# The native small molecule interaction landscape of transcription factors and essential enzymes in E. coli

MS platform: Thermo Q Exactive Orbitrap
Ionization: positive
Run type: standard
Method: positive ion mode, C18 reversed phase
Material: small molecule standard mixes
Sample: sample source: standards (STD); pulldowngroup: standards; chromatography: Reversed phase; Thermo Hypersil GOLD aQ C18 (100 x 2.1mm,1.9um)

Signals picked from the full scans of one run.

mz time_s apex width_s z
213.127 198 1.2e5 4 -
629.131 198 1.1e5 8 -
197.096 198 9.2e4 4 -
244.867 198 8.6e4 19 -
229.978 198 5.6e4 10 -
293.173 198 5.4e4 8 -
292.925 198 4.8e4 10 -
158.958 198 2.6e4 22 -
178.872 198 2.5e4 18 -
173.096 198 2.5e4 8 -
162.833 198 1.9e4 7 -
227.143 199 4.0e5 5 1
371.093 199 3.5e5 5 -
391.142 199 3.4e5 5 -
430.107 199 2.8e5 5 -
405.119 199 2.2e5 4 -
379.075 199 1.8e5 6 -
467.117 199 1.5e5 4 -
157.065 199 1.4e5 3 -
399.083 199 1.4e5 4 -
375.165 199 1.1e5 6 -
229.981 199 9.6e4 11 -
260.164 199 8.3e4 6 -
236.833 199 8.1e4 21 -
291.897 199 6.0e4 19 -
288.912 199 5.8e4 10 -
230.168 199 5.5e4 13 -
296.845 199 5.3e4 21 -
250.923 199 5.0e4 18 -
472.157 199 4.8e4 6 -
282.919 199 4.8e4 11 -
299.167 199 4.3e4 5 -
259.063 199 3.9e4 25 -
290.888 199 3.9e4 20 -
161.869 199 3.0e4 10 -
202.037 199 2.8e4 10 -
167.076 199 2.6e4 5 -
234.988 199 2.1e4 12 -
177.127 199 2.0e4 14 -
473.165 200 2.0e5 7 -
280.113 200 2.0e5 6 -
298.179 200 1.7e5 6 -
234.071 200 1.6e5 6 -
247.078 200 1.5e5 6 -
238.066 200 1.5e5 4 -
221.063 200 1.5e5 4 -
238.109 200 1.4e5 6 -
166.065 200 1.4e5 6 -
307.160 200 1.3e5 5 -
290.925 200 1.1e5 91 -
230.890 200 9.3e4 28 -
323.155 200 7.3e4 6 -
277.917 200 7.2e4 27 -
183.080 200 6.5e4 7 -
517.184 200 6.4e4 6 -
452.248 200 6.0e4 22 -
160.990 200 5.1e4 24 -
392.287 200 5.0e4 12 -
276.841 200 5.0e4 67 -
291.925 200 4.3e4 14 -
272.916 200 4.2e4 24 -
185.042 200 3.5e4 13 -
213.148 200 3.3e4 16 -
219.949 200 2.8e4 11 -
518.180 201 2.4e5 7 1
254.844 201 2.2e5 27 -
441.066 201 1.4e5 10 -
404.172 201 5.9e4 10 -
167.069 201 4.3e4 9 -
390.311 201 4.2e4 27 -
162.989 201 4.0e4 13 -
191.881 201 3.5e4 11 -
236.053 201 3.2e4 23 -
245.866 201 2.8e4 7 -
490.168 202 1.2e5 7 -
247.863 202 2.7e4 14 -
257.095 203 1.4e5 4 -
159.982 203 9.4e4 27 -
426.230 203 6.3e4 4 -
305.156 203 5.1e4 5 -
195.138 203 4.9e4 19 -
266.910 203 3.4e4 4 -
453.859 203 3.0e4 5 -
438.231 204 2.6e5 9 2
217.104 204 1.1e5 11 -
636.972 204 7.0e4 5 -
276.268 204 6.7e4 4 -
261.131 204 6.6e4 27 -
255.231 204 4.8e4 10 -
186.927 204 2.8e4 8 -
569.073 205 1.9e5 6 1
539.112 205 1.1e5 6 1
469.277 205 7.0e4 4 -
441.297 205 5.2e4 9 -
539.087 205 4.9e4 5 -
179.106 205 4.1e4 29 -
274.851 205 3.5e4 6 -
249.042 205 2.8e4 4 -
254.888 205 2.7e4 4 -
181.086 205 2.5e4 6 -
